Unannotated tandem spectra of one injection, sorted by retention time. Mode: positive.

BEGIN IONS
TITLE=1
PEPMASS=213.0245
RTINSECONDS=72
97.993 19
101.000 16
106.999 28
107.082 6
107.999 6
116.005 16
117.000 6
125.007 6
134.976 11
135.053 28
136.974 6
137.000 88
137.077 10
138.001 18
143.114 6
146.004 100
147.008 6
152.042 6
152.961 5
155.003 6
168.071 6
169.045 9
173.966 5
176.007 31
176.995 6
178.999 6
194.948 5
195.953 5
END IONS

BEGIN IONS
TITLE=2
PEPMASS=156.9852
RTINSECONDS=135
95.081 10
97.969 20
97.992 38
98.983 11
106.960 10
106.997 90
107.996 10
113.961 28
115.963 14
116.004 100
116.978 20
117.001 24
119.014 11
123.125 10
125.003 19
126.004 10
126.993 10
129.986 11
133.024 10
133.976 20
134.979 13
136.973 10
137.001 33
139.000 10
141.000 11
142.983 24
146.004 12
148.004 17
END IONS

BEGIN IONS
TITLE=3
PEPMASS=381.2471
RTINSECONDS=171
91.051 44
161.055 47
166.094 42
181.060 48
194.088 43
195.096 65
196.103 88
199.057 42
213.095 50
214.967 48
223.094 47
227.055 46
251.125 53
265.098 44
282.051 47
305.132 75
307.149 49
323.135 50
336.166 49
339.171 51
352.027 59
354.114 47
361.130 43
365.168 42
365.224 50
372.047 43
379.119 58
379.174 100
END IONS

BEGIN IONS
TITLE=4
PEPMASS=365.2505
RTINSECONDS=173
129.069 12
149.028 13
153.078 14
181.090 13
193.138 12
208.101 13
218.106 14
225.014 13
229.075 27
232.142 12
239.077 13
243.057 17
249.079 17
250.189 13
251.181 12
262.833 13
276.132 13
285.151 13
289.078 37
295.134 16
302.185 14
313.132 13
315.157 13
347.183 100
347.230 13
348.187 17
349.198 13
363.175 38
END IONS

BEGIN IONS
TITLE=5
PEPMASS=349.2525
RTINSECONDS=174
107.082 17
109.064 22
138.085 14
140.117 14
141.078 15
159.078 16
159.116 14
165.091 13
177.026 14
179.105 15
181.093 15
183.085 16
187.109 14
195.145 14
201.095 15
211.057 13
211.114 18
215.142 26
219.060 15
229.116 13
295.056 13
309.044 14
315.192 18
317.169 22
331.195 23
332.221 22
344.366 14
347.183 100
END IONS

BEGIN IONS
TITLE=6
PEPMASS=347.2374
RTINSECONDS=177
57.005 44
105.065 47
125.122 48
136.090 56
146.893 49
147.084 45
147.115 49
155.109 44
207.109 50
219.189 52
223.067 45
235.050 47
239.093 45
265.106 64
266.098 45
267.117 82
268.119 48
275.202 85
278.150 58
289.073 48
292.998 55
302.088 59
330.174 45
331.144 46
331.190 70
335.690 100
345.176 70
345.208 75
END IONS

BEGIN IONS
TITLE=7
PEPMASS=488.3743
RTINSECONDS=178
114.058 56
119.084 52
151.103 50
161.150 55
169.101 50
186.076 61
195.081 53
198.075 63
225.092 52
231.099 60
261.083 55
261.135 51
319.148 56
320.158 68
320.668 57
325.091 51
341.101 68
350.196 56
351.132 52
367.180 51
370.658 53
401.195 55
413.261 100
414.159 69
417.238 50
452.272 52
462.029 51
471.279 78
END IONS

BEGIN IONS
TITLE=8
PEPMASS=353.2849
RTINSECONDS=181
51.953 6
107.082 7
153.049 6
162.966 6
163.081 6
175.114 6
180.100 7
181.121 9
190.044 6
212.969 7
217.084 8
235.096 6
239.104 8
245.150 7
251.102 8
255.173 6
257.111 7
275.123 8
278.047 7
279.113 7
289.118 7
289.926 6
302.683 7
306.138 6
323.936 7
334.968 7
350.228 6
351.214 100
END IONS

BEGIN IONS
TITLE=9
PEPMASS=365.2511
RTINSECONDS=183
123.077 12
149.060 12
165.049 12
205.082 54
205.121 15
206.092 12
207.096 40
221.113 19
232.104 12
247.127 14
249.144 13
251.129 15
274.152 12
278.150 11
291.160 12
303.153 11
303.191 12
304.200 11
319.149 51
320.155 21
320.197 12
321.169 12
329.175 15
331.183 15
345.168 12
347.181 37
348.183 15
363.177 100
END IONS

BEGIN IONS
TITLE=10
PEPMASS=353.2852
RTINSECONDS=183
94.127 16
101.004 13
131.085 17
135.119 26
136.076 15
150.060 13
159.070 13
177.163 14
188.175 13
193.965 13
206.124 13
209.084 16
237.076 14
245.087 14
251.093 15
259.062 13
273.115 14
275.129 17
277.150 21
289.117 14
295.083 15
313.132 17
327.075 14
327.197 13
333.126 24
333.215 16
334.200 13
351.211 100
END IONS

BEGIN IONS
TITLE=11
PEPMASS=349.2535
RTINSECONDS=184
97.065 3
106.950 3
138.054 4
149.062 3
151.115 3
152.053 3
165.026 3
167.080 3
180.825 3
203.078 3
225.041 4
225.110 3
229.023 3
238.084 4
247.010 3
251.727 3
259.132 3
261.141 6
279.150 3
285.188 4
313.172 4
315.195 4
316.217 3
323.403 3
331.190 8
333.206 5
346.396 3
347.182 100
END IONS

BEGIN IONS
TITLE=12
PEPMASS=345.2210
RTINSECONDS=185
136.043 67
137.097 57
153.091 62
155.071 99
164.998 71
171.081 56
175.050 68
182.146 72
187.024 54
187.100 53
193.124 80
201.089 58
216.103 53
217.099 54
225.107 68
231.135 57
233.107 62
244.122 100
245.062 58
254.164 54
271.171 56
286.025 56
293.181 68
295.216 75
300.330 57
321.081 62
335.110 61
343.147 85
END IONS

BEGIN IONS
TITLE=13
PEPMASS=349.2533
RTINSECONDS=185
131.087 3
135.123 3
146.938 4
163.112 3
177.093 4
187.095 3
190.101 3
209.102 3
218.129 3
219.050 3
225.108 7
261.144 8
262.149 4
263.059 3
270.110 3
277.748 3
285.099 3
289.113 3
304.191 4
316.136 4
318.351 4
322.034 3
329.184 3
331.182 6
333.205 5
334.259 3
347.140 3
347.181 100
END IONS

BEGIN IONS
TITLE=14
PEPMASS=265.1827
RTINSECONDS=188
119.086 44
121.106 30
130.073 24
131.048 26
133.058 24
134.043 23
134.975 24
145.100 45
166.045 28
175.143 29
181.087 27
185.137 26
187.100 30
193.118 27
200.142 24
202.019 24
204.146 29
205.124 28
212.119 22
219.095 25
220.077 24
229.081 26
235.139 24
239.111 22
243.106 28
245.157 31
263.124 100
263.160 84
END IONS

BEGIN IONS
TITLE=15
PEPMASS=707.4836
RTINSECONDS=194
149.057 12
151.134 12
183.071 12
204.115 11
205.080 21
221.114 11
223.058 18
241.071 25
251.122 17
277.106 12
287.089 14
290.149 12
295.120 13
313.177 12
317.136 15
319.150 31
329.142 11
347.157 13
349.189 12
363.168 28
364.207 11
365.193 100
366.194 31
381.152 16
399.168 15
428.496 11
540.628 12
557.801 12
END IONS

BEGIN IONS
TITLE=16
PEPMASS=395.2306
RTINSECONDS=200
145.103 9
147.010 11
148.079 11
148.998 11
175.076 12
186.129 11
207.097 100
208.097 16
229.074 10
235.096 18
239.057 15
240.000 10
247.135 13
249.116 11
261.143 12
269.116 12
301.135 10
303.153 19
306.914 9
317.208 9
319.148 21
319.253 10
320.143 10
331.183 9
349.209 10
393.186 10
393.216 13
395.230 13
END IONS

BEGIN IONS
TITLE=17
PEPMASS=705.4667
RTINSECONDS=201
195.100 8
201.156 6
205.084 7
207.095 42
208.098 10
211.062 7
223.061 7
225.073 6
229.072 8
233.105 6
241.074 7
261.142 16
263.119 7
277.108 6
305.096 7
319.150 8
323.115 7
331.186 11
332.198 7
346.143 8
347.146 6
363.148 7
365.192 100
366.194 29
379.177 5
381.154 18
382.167 11
383.169 5
END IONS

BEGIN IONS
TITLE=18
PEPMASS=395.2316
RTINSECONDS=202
109.063 53
141.087 56
150.025 51
189.085 51
195.098 54
207.097 100
220.067 53
221.113 54
247.130 55
267.121 91
267.196 48
275.213 47
301.144 50
305.163 64
313.134 55
314.075 58
320.118 51
326.149 59
329.143 51
331.186 60
334.196 51
347.189 72
349.171 76
362.119 53
379.231 55
393.189 67
393.224 70
395.234 67
END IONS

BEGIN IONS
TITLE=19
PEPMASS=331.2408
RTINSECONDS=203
129.071 6
140.138 6
141.011 7
145.103 5
149.056 5
157.098 6
166.057 6
186.811 5
193.095 8
195.773 5
202.086 5
211.099 6
211.128 7
215.050 6
221.128 5
222.982 5
229.083 7
239.140 6
275.097 6
279.092 7
288.943 7
296.122 6
305.169 5
308.118 5
313.172 7
315.194 8
319.157 7
329.170 100
END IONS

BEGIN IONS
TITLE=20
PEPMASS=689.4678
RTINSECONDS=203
154.992 10
178.025 9
207.097 33
223.078 10
229.073 15
243.093 10
263.092 16
281.107 9
303.155 22
319.146 12
320.152 10
331.156 10
331.196 9
340.174 10
344.154 10
345.160 14
347.181 100
348.181 25
349.197 99
350.191 15
350.215 17
363.149 19
365.156 14
365.190 62
366.196 36
379.136 9
379.186 13
383.167 14
END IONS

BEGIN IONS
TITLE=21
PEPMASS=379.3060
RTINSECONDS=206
103.052 42
119.049 44
147.097 48
151.112 44
153.048 50
175.079 45
187.116 43
192.148 45
192.927 50
208.106 44
218.061 46
223.006 67
225.040 42
227.087 54
228.812 46
245.067 42
249.043 46
257.149 45
279.126 46
281.068 44
285.183 49
286.155 54
290.277 47
301.053 47
313.180 59
335.123 64
339.162 51
377.225 100
END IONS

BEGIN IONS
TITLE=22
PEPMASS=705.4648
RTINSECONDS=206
159.085 9
167.031 7
206.120 8
207.095 11
209.043 9
249.077 8
261.099 8
264.140 8
279.116 9
281.098 12
282.247 7
301.141 10
303.011 9
309.311 8
315.032 8
319.150 16
331.186 21
343.158 8
346.130 12
346.247 8
363.115 8
363.143 11
363.180 10
364.165 10
365.192 100
366.194 19
381.206 9
666.922 9
END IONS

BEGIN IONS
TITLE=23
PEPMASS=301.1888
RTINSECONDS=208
133.104 5
135.045 4
140.008 4
146.104 4
148.049 8
151.104 4
173.052 6
174.061 7
183.904 4
191.148 4
205.079 4
212.084 5
213.090 7
214.095 100
215.098 7
221.122 4
223.059 5
223.123 5
226.122 4
232.097 4
246.085 8
255.098 50
257.066 4
260.128 4
261.096 8
263.167 5
269.109 6
299.103 5
END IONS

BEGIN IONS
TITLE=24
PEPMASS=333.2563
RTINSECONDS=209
57.978 22
139.113 21
163.078 17
169.059 19
171.120 30
175.068 17
177.094 17
179.963 32
183.791 21
187.151 22
212.797 17
215.007 17
219.127 20
233.149 19
239.107 23
247.137 17
253.197 17
261.083 18
264.121 24
265.121 17
273.176 17
289.187 20
308.073 20
310.326 22
315.201 20
329.913 19
331.149 30
331.187 100
END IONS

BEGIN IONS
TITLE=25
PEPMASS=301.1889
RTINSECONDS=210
107.085 5
121.023 5
129.066 5
143.089 7
161.054 9
162.969 6
169.199 5
177.054 5
194.911 6
199.106 6
214.095 65
215.100 8
223.172 5
227.102 7
239.144 6
246.085 10
247.050 6
247.085 5
255.097 100
255.225 5
256.102 7
257.184 5
259.101 5
263.139 6
283.126 8
293.068 5
299.157 7
299.200 10
END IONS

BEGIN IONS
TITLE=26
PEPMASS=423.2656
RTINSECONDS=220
139.000 51
163.160 49
169.096 49
171.008 54
173.133 53
179.041 51
186.956 53
189.038 52
199.149 70
207.071 51
219.106 56
263.081 61
264.102 53
264.898 56
265.119 63
297.144 68
301.189 57
304.031 57
308.133 57
311.082 62
322.016 67
347.111 57
347.180 82
349.161 56
354.087 57
355.184 51
363.125 54
367.181 100
END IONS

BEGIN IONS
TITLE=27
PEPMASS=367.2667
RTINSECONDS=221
152.082 8
165.048 7
195.098 13
205.116 14
206.119 10
207.098 100
208.100 12
220.108 7
221.076 7
221.113 31
222.117 9
224.126 8
229.078 6
231.745 6
245.114 6
261.105 13
263.124 7
273.140 8
279.122 22
280.120 9
289.178 14
317.209 7
319.159 6
331.193 8
333.201 52
334.204 16
349.196 14
365.188 9
END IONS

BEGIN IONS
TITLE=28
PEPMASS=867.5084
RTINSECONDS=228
307.135 2
437.189 7
439.203 2
453.165 100
453.240 2
454.167 24
455.169 18
456.171 5
END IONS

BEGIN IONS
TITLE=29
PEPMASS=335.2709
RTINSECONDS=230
129.037 4
135.079 6
145.068 5
157.085 5
169.097 6
179.066 5
179.963 6
187.112 5
188.147 4
193.086 4
195.091 6
205.121 5
206.110 6
216.074 4
219.132 6
233.114 5
252.726 5
257.980 9
258.284 8
281.190 6
289.211 5
300.214 4
301.211 10
305.168 8
315.194 4
317.204 6
318.153 4
333.202 100
END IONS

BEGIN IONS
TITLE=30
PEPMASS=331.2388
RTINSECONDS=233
117.006 12
141.019 13
142.184 12
146.014 12
153.091 18
204.138 13
206.113 17
207.146 12
208.129 13
209.075 21
218.147 12
227.142 13
231.134 13
237.142 12
243.134 13
247.142 22
248.015 13
253.168 12
255.203 12
264.902 13
277.212 12
286.168 19
297.182 18
303.122 16
312.213 17
315.194 29
329.170 100
329.224 13
END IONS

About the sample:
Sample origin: Cyanobacteria
Mass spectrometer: maXis
Preparation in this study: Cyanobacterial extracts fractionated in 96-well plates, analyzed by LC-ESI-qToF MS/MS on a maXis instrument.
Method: LC-ESI-qToF MS/MS, maXis
Data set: Cyanobacteria
